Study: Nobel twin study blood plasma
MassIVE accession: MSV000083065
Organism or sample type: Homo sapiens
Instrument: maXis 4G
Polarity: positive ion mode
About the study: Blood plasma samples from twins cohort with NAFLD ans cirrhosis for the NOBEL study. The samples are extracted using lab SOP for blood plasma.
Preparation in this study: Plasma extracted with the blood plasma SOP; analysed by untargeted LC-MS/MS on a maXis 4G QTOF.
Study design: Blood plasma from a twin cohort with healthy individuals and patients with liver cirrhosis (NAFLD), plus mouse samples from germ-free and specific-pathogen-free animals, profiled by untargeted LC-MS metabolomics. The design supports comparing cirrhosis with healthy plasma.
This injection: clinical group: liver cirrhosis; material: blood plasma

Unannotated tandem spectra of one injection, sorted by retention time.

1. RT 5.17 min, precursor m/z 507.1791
SMALL PEAKS [≤ 5 %]: [104.1085; 118.9693; 123.1117; 135.1212; 171.1031; 186.1536; 204.1872; 268.1989; 281.0560; 357.0284; 382.1084; 485.0407; 490.4025]
MID-SIZE PEAKS [5–30 %]: [165.0703; 169.0938; 184.0717; 245.0730; 259.1085; 266.0891; 457.1562]
BIG PEAKS [> 30 %]: [167.0851; 265.0825]

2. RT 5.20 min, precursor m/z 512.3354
SMALL PEAKS [≤ 5 %]: [76.0394; 135.1136; 138.0893; 154.9486; 167.0845; 181.1268; 187.0732; 219.2110; 222.9368; 237.2257; 297.0660; 311.2555; 349.0829; 403.0581; 476.2939]
MID-SIZE PEAKS [5–30 %]: [86.0951; 104.1077; 124.9989; 494.3191; 495.3214]
BIG PEAKS [> 30 %]: [184.0723; 512.3370]

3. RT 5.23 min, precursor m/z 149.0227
SMALL PEAKS [≤ 5 %]: [75.9431; 96.9934; 121.0266; 134.0501]
BIG PEAKS [> 30 %]: [149.0248]

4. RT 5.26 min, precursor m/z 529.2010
MID-SIZE PEAKS [5–30 %]: [81.0652; 139.0781; 163.0702; 166.0928; 180.9652; 227.1269; 278.2775; 307.1221; 307.1709; 308.1709; 353.1728; 371.1506; 371.1832; 372.1848; 379.7613; 400.0470; 448.4567; 449.0055; 457.1517; 497.1449; 526.3009]
BIG PEAKS [> 30 %]: [529.2085]

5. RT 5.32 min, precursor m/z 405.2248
MID-SIZE PEAKS [5–30 %]: [91.0563; 92.0544; 93.0698; 123.0728; 197.1218; 211.1251; 224.9416; 258.1137; 285.0836; 315.1151; 332.0222; 335.1523; 343.1943; 349.1918; 354.9619; 357.1946; 367.0648; 368.1797; 370.8194; 385.2531; 403.2150]
BIG PEAKS [> 30 %]: [405.2301]

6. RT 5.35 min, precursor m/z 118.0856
SMALL PEAKS [≤ 5 %]: [114.0380]
BIG PEAKS [> 30 %]: [118.0864]

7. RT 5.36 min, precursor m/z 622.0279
SMALL PEAKS [≤ 5 %]: [133.0365; 138.9897; 146.9686; 187.9695; 245.9355; 250.2579; 254.9222; 269.9333; 283.2416; 287.9456; 296.9280; 309.9477; 331.9515; 332.7392; 333.9482; 336.1816; 411.9753; 558.0173; 618.2797]
MID-SIZE PEAKS [5–30 %]: [227.9229; 540.0023]
BIG PEAKS [> 30 %]: [622.0283]

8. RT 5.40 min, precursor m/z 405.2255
SMALL PEAKS [≤ 5 %]: [97.0903; 187.1123; 211.0014; 224.0958; 233.1573; 400.8744; 403.1003]
MID-SIZE PEAKS [5–30 %]: [120.0543; 150.0946; 157.0996; 159.1211; 209.0711; 213.8920; 244.8723; 265.0722; 289.2216; 318.9317; 321.9482; 323.2050; 354.0333; 403.2361]
BIG PEAKS [> 30 %]: [405.2273]

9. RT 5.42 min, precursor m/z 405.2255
SMALL PEAKS [≤ 5 %]: [153.0548; 159.1140; 183.1184; 184.0715; 189.0875; 223.1028; 243.2702; 344.1364; 385.1327; 385.2700; 403.2100]
MID-SIZE PEAKS [5–30 %]: [157.0865; 161.1309; 173.1361; 197.0985; 239.0777; 254.1773; 255.0668; 277.0253; 312.1550; 377.6805]
BIG PEAKS [> 30 %]: [405.2234]

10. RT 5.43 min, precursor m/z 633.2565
MID-SIZE PEAKS [5–30 %]: [190.0909; 205.0937; 212.1284; 223.0974; 224.0940; 225.1018; 227.1142; 238.1172; 239.1124; 240.1243; 255.1167; 271.1526; 272.1494; 284.1252; 285.1223; 300.1467; 301.1143; 309.1223; 327.1287; 429.1664]
BIG PEAKS [> 30 %]: [299.1378; 633.2527]

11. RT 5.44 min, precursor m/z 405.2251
MID-SIZE PEAKS [5–30 %]: [157.0132; 162.0267; 164.1510; 169.0151; 189.0729; 193.1230; 195.0049; 202.1376; 203.0683; 204.9487; 207.1089; 220.0370; 239.0449; 253.0242; 262.9118; 282.9406; 295.1931; 320.0115; 329.2169; 380.9842; 403.1698]
BIG PEAKS [> 30 %]: [405.2265]

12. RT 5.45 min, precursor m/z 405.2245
MID-SIZE PEAKS [5–30 %]: [101.0565; 161.0930; 167.0834; 184.0955; 190.1366; 205.0945; 221.0813; 221.1132; 224.1043; 230.0604; 230.1685; 263.1320; 322.0589; 337.2144; 369.0006; 374.2076; 384.7445; 388.1225; 403.1568; 403.1999; 403.3242]
BIG PEAKS [> 30 %]: [405.2277]

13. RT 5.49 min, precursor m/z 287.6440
MID-SIZE PEAKS [5–30 %]: [79.0526; 86.0952; 95.0858; 135.1171; 136.9274; 154.9399; 180.9643; 181.0222; 198.9681; 199.0767; 228.9800; 237.9958; 242.1212; 259.1169; 270.9685; 286.1299]
BIG PEAKS [> 30 %]: [104.1077; 112.9907; 162.9473; 184.0727; 240.0984; 279.1375]

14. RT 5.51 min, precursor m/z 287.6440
MID-SIZE PEAKS [5–30 %]: [83.0858; 86.0967; 87.1031; 95.0876; 145.1004; 149.0172; 150.9697; 154.9406; 155.0804; 178.9382; 185.1303; 196.9870; 210.9781; 228.9796; 265.0775]
BIG PEAKS [> 30 %]: [104.1057; 125.0006; 162.9431; 180.9500; 184.0735; 240.0996; 279.1406]

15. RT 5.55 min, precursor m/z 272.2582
MID-SIZE PEAKS [5–30 %]: [83.0198; 98.9846; 99.9852; 104.1345; 125.0694; 167.0414; 186.0851; 191.1740; 195.1522; 201.9918; 207.0220; 214.2330; 234.1627; 236.0410; 248.9352; 249.1274; 252.8234; 255.0930; 255.2472; 256.2601]
BIG PEAKS [> 30 %]: [254.2497; 272.2600]

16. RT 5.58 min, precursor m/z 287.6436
MID-SIZE PEAKS [5–30 %]: [78.9170; 102.0546; 124.9980; 133.0274; 139.1665; 165.1356; 180.9535; 190.9551; 193.0091; 194.9361; 198.9650; 214.9421; 235.2080; 271.0609; 278.1121; 283.1000]
BIG PEAKS [> 30 %]: [104.1054; 112.9887; 136.9306; 162.9460; 184.0744; 240.1010]

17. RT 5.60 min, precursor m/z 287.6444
MID-SIZE PEAKS [5–30 %]: [82.9442; 139.0291; 154.9406; 162.9469; 175.0216; 185.0803; 204.0567; 216.9812; 249.9828; 259.0519; 278.7408; 278.8275; 281.1384]
BIG PEAKS [> 30 %]: [81.0680; 104.1054; 124.9995; 180.9541; 184.0715; 240.0975; 255.0000; 278.1193; 279.1407]

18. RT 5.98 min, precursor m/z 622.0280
SMALL PEAKS [≤ 5 %]: [161.0481; 164.1502; 191.9626; 212.9088; 224.0222; 227.8958; 229.9209; 288.0071; 289.9414; 361.2788; 373.9578; 374.9554; 468.2925; 616.7748]
MID-SIZE PEAKS [5–30 %]: [247.9297; 253.1922; 266.9222; 331.9534; 393.9721; 539.9984; 558.0070]
BIG PEAKS [> 30 %]: [622.0273]

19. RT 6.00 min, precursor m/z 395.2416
SMALL PEAKS [≤ 5 %]: [259.1066]
MID-SIZE PEAKS [5–30 %]: [188.0822; 203.1062; 260.1709]
BIG PEAKS [> 30 %]: [259.1693]

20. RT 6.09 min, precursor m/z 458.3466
MID-SIZE PEAKS [5–30 %]: [85.0266; 85.0654; 109.1101; 135.1186; 151.1096; 153.1632; 179.1729; 235.8700; 247.1509; 256.8498; 267.1194; 293.0192; 307.1631; 323.1989; 338.9816; 340.2468; 353.2716; 378.3145; 386.0838; 386.7306; 392.9503]
BIG PEAKS [> 30 %]: [458.3500]

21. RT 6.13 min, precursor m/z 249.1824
SMALL PEAKS [≤ 5 %]: [189.1146; 218.1204]
MID-SIZE PEAKS [5–30 %]: [124.0902; 141.0232; 144.0388; 156.0385; 171.0380; 225.0596; 229.9759; 245.1082]
BIG PEAKS [> 30 %]: [249.1789]

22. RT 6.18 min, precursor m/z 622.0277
SMALL PEAKS [≤ 5 %]: [161.1331; 203.0216; 207.0290; 245.9338; 246.9160; 252.9338; 256.2126; 273.2225; 369.1601; 393.9746; 449.2477]
MID-SIZE PEAKS [5–30 %]: [206.9733; 227.9241; 229.9192; 255.2095; 291.9347; 413.9785; 415.9702; 437.1957; 438.1955; 540.0048]
BIG PEAKS [> 30 %]: [622.0263]

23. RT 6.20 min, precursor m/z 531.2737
SMALL PEAKS [≤ 5 %]: [83.0462; 91.0515; 111.0434; 118.0877; 151.0763; 243.1033; 277.1090; 307.1157; 411.1775; 437.1902]
MID-SIZE PEAKS [5–30 %]: [120.0893; 133.0634; 135.0794; 263.1306; 531.2734]
BIG PEAKS [> 30 %]: [119.0849]

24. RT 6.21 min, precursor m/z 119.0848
MID-SIZE PEAKS [5–30 %]: [91.0540; 114.0454]
BIG PEAKS [> 30 %]: [119.0856]

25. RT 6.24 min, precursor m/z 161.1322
MID-SIZE PEAKS [5–30 %]: [84.9561; 105.0651; 106.0734; 107.9498; 117.0708; 119.0847]
BIG PEAKS [> 30 %]: [161.1336]

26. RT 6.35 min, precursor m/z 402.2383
MID-SIZE PEAKS [5–30 %]: [120.9638; 165.1240; 171.0829; 195.1228; 234.0490; 235.9715; 264.2710; 287.2470; 288.1345; 305.2757; 314.2068; 317.0992; 323.2065; 351.2914; 384.2198; 384.2763; 385.2266; 396.2155; 400.1898; 400.2907]
BIG PEAKS [> 30 %]: [304.2616; 402.2427]

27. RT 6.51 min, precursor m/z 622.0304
SMALL PEAKS [≤ 5 %]: [197.1335; 225.9312; 248.9126; 261.8932; 285.9518; 289.9466; 309.9581; 310.2101; 310.9933; 331.9546; 365.1783; 393.9691; 412.1402; 455.9809; 475.9945; 510.5897; 545.1610; 558.0277]
MID-SIZE PEAKS [5–30 %]: [229.9238; 245.9361; 539.9997]
BIG PEAKS [> 30 %]: [622.0283]

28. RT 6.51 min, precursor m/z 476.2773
MID-SIZE PEAKS [5–30 %]: [80.9466; 107.0838; 153.0660; 183.1151; 198.0533; 210.8546; 227.0936; 241.0674; 289.2152; 317.1745; 328.2027; 336.2669; 337.2596; 353.8994; 430.7696; 433.2511; 437.2636; 458.2697; 459.2795]
BIG PEAKS [> 30 %]: [184.0733; 335.2601; 476.2796]

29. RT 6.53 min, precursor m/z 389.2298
SMALL PEAKS [≤ 5 %]: [79.0526; 81.0680; 96.0825; 149.0219; 166.0017; 192.9968; 205.1192; 213.9832; 276.8705; 279.1569; 329.9343; 350.0796; 350.1231; 355.2640]
MID-SIZE PEAKS [5–30 %]: [119.0766; 175.0681; 236.0969; 259.1286; 286.9306; 313.2173; 387.2119]
BIG PEAKS [> 30 %]: [389.2321]

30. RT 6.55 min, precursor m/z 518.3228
SMALL PEAKS [≤ 5 %]: [107.0896; 135.1178; 146.0235; 166.0646; 185.0765; 457.2185; 458.2557; 459.2534; 498.9844; 500.3069; 501.3466; 507.4988; 507.5261]
MID-SIZE PEAKS [5–30 %]: [86.0970; 104.1061; 105.1110; 124.9994; 146.9799; 311.2603; 516.3097]
BIG PEAKS [> 30 %]: [184.0724; 518.3267]
